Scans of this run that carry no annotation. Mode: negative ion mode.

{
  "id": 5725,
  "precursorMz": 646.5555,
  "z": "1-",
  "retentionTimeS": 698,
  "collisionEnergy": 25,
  "moz": [275.057,301.223,362.219,446.987,629.751,639.996,646.553],
  "y": [3328,7402,2861,3015,2588,3047,10000]
}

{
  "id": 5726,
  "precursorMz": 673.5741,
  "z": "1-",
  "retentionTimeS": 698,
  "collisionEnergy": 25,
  "moz": [87.122,97.117,118.918,301.229,456.120,567.495],
  "y": [3022,3047,3269,10000,3230,3293]
}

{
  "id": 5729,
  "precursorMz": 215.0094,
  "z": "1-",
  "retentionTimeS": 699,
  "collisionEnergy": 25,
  "moz": [214.960,215.009,215.048,215.058,215.128],
  "y": [65,10000,63,69,91]
}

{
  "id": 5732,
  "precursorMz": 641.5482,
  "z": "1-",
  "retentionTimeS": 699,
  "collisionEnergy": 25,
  "moz": [133.919,216.248,230.878,301.202,301.242,534.580],
  "y": [4021,3787,5151,9556,10000,4412]
}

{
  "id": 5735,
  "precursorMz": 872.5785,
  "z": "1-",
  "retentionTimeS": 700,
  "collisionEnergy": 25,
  "moz": [110.942,112.984,221.154,229.196,236.105,248.810,279.233,283.243,293.176,297.279,301.206,301.239,307.265,325.311,327.233,476.349,494.361,550.391,804.419,804.592,812.620],
  "y": [291,1285,379,506,554,232,3794,2874,488,317,436,442,746,1237,7290,502,2432,273,490,10000,2686]
}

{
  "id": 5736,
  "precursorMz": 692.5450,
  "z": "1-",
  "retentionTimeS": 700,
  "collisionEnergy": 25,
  "moz": [112.985,301.200,301.236],
  "y": [10000,223,266]
}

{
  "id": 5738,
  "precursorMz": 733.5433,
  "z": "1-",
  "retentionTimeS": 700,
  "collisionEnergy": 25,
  "moz": [168.039,255.233,256.236,269.249,270.252,283.265,284.268,298.285,388.095,441.805,478.118],
  "y": [2771,10000,7269,7782,4001,4532,4278,3033,2461,2782,2684]
}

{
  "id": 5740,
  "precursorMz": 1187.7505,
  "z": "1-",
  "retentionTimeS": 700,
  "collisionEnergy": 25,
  "moz": [78.958,96.969,131.971,152.995,171.006,279.233,280.236,281.248,415.225,417.240,433.236,434.239,435.251,489.260,569.229,695.466,697.481,753.505,833.474,1187.750],
  "y": [2145,222,244,10000,472,5024,325,1788,2350,544,4277,270,1168,311,293,791,2234,253,287,6260]
}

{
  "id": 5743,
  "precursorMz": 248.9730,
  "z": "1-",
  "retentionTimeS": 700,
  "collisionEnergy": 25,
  "moz": [112.985,248.973],
  "y": [271,10000]
}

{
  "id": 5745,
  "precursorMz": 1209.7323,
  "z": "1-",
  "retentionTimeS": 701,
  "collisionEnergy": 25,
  "moz": [78.958,84.885,90.112,110.943,152.995,254.945,279.233,280.236,281.248,296.924,301.212,415.227,417.237,591.209,593.226,771.523,853.442,855.449,929.495,1209.732],
  "y": [576,124,126,130,3467,124,2134,169,881,117,330,844,174,1277,515,307,424,1130,272,10000]
}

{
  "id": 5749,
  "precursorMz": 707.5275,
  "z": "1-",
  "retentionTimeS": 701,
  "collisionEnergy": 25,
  "moz": [118.063,126.904,279.234,301.229,392.056,575.983,661.598],
  "y": [1779,10000,3376,2218,1989,2463,8516]
}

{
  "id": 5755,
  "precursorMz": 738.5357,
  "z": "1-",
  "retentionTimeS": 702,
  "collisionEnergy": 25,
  "moz": [100.933,115.920,116.928,127.026,140.011,158.975,255.233,259.243,279.234,301.202,301.241,303.233,397.469,452.279,533.521],
  "y": [840,10000,334,208,370,7773,3672,782,807,376,449,8394,224,782,232]
}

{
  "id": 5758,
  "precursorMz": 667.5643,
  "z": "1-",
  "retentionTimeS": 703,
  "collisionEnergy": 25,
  "moz": [75.035,83.888,87.007,127.903,139.115,177.133,229.814,301.224,350.242,639.900],
  "y": [3262,3147,10000,3298,3210,4368,5156,4600,3999,3879]
}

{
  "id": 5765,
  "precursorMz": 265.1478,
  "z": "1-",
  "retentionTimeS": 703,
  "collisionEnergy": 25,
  "moz": [96.959,265.148],
  "y": [565,10000]
}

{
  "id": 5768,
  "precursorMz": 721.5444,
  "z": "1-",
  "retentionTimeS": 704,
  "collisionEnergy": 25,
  "moz": [127.161,199.936,207.906,231.753,279.233,295.265,402.816,448.983],
  "y": [2600,2167,2196,2651,10000,3762,2747,2979]
}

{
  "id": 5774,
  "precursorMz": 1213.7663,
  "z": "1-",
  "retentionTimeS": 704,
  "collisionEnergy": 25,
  "moz": [78.958,134.862,152.995,171.005,279.198,279.233,281.248,301.206,305.249,307.264,415.225,433.236,435.251,443.258,461.267,489.261,695.474,697.484,723.496,859.490,1213.766],
  "y": [2184,219,10000,548,209,4573,224,204,207,1539,2046,3318,229,351,743,279,547,225,1708,264,5537]
}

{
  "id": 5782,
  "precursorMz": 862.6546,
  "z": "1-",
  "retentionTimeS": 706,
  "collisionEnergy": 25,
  "moz": [89.023,101.024,113.023,119.034,144.901,168.045,214.107,303.233,420.383,664.623,802.644,826.680,862.661],
  "y": [837,624,523,739,757,594,529,2020,719,1465,3179,3789,10000]
}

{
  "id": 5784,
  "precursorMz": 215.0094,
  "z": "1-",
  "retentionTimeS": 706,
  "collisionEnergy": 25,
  "moz": [214.961,214.970,215.009,215.048,215.058,215.128],
  "y": [77,56,10000,62,58,92]
}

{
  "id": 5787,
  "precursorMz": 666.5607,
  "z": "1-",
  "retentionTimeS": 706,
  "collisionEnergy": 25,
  "moz": [144.892,168.037,226.099,301.228,666.567],
  "y": [2876,3401,2632,10000,3149]
}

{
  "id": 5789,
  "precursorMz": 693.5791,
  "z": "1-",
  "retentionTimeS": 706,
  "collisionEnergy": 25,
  "moz": [85.997,112.984,151.034,168.055,273.275,291.060,301.214,362.124],
  "y": [1178,10000,1057,1042,931,1069,2573,1103]
}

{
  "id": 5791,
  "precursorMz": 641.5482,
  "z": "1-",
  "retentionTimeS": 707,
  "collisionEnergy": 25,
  "moz": [148.268,206.373,292.587,301.212,301.245,363.733],
  "y": [5371,5068,5991,10000,9297,5962]
}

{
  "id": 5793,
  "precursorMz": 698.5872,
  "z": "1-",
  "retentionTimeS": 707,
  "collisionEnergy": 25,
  "moz": [110.940,229.953,238.927,355.322,398.363,526.892,652.588,698.588],
  "y": [621,516,488,797,619,517,10000,822]
}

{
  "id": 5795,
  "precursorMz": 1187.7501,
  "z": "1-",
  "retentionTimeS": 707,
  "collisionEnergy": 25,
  "moz": [78.958,96.968,131.971,152.995,171.005,279.233,280.235,281.248,415.226,417.241,433.236,434.239,435.251,489.262,569.228,695.466,697.481,753.503,833.476,1187.749],
  "y": [2327,202,230,10000,464,4790,382,1827,2366,481,4199,298,1045,356,263,754,2207,213,255,6006]
}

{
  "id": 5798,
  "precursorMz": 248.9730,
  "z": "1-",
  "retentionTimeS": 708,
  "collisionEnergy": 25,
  "moz": [112.985,248.973],
  "y": [119,10000]
}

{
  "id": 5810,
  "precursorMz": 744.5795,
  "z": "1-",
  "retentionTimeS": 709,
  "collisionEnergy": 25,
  "moz": [112.985,139.006,255.233,279.233,280.238,281.248,283.264,301.213],
  "y": [10000,269,481,553,600,4292,1246,528]
}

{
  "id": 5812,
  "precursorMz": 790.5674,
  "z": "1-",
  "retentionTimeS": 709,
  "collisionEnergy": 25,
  "moz": [78.958,100.933,115.920,135.116,140.011,158.975,196.038,197.216,209.148,229.196,255.233,281.250,283.238,283.270,289.126,301.216,327.233,462.298,480.310,606.885,730.581,761.342],
  "y": [310,651,7119,205,564,5938,295,250,227,513,889,320,1536,5771,266,695,10000,212,1832,221,344,225]
}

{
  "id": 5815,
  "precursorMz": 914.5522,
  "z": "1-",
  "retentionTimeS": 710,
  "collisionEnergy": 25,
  "moz": [105.993,112.985,303.233,303.271,492.346,532.498,778.576,782.604,846.560],
  "y": [337,8569,9609,492,1532,406,10000,442,776]
}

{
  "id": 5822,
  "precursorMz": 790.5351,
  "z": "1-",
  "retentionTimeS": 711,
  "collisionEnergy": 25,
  "moz": [112.029,115.920,140.011,158.975,196.038,218.154,229.195,255.233,272.770,281.249,283.236,283.269,283.994,301.225,309.960,327.233,462.304,480.310,730.582,790.539],
  "y": [238,1790,376,1505,338,336,585,630,278,397,1185,6772,280,763,279,10000,392,1537,315,5225]
}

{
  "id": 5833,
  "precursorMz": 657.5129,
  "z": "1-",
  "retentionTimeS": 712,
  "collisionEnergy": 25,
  "moz": [110.971,127.005,165.973,168.036,242.874,255.233,268.845,301.237,611.584],
  "y": [1528,1329,1343,1434,1528,10000,1294,5972,3435]
}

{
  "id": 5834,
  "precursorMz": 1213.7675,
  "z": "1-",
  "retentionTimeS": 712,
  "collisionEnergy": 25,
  "moz": [78.958,144.908,152.995,168.058,171.005,200.918,251.261,279.233,281.245,301.224,304.204,307.265,415.226,433.236,435.245,443.254,459.253,461.265,695.470,723.502,1188.335,1213.766],
  "y": [2347,243,10000,252,457,249,243,4314,338,695,254,1306,2214,3435,317,272,379,695,440,1782,378,5259]
}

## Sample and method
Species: Mus musculus
Instrument: Thermo Q Exactive Plus Orbitrap
Sample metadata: method: negative mode, reversed phase C18; genotype: wild type; material: liver; treatment: 24 h fasting, no NAC; chromatography: Reversed phase; ACQUITY UPLC CSH C18 (100 x 2.1mm,1.7um)
Title: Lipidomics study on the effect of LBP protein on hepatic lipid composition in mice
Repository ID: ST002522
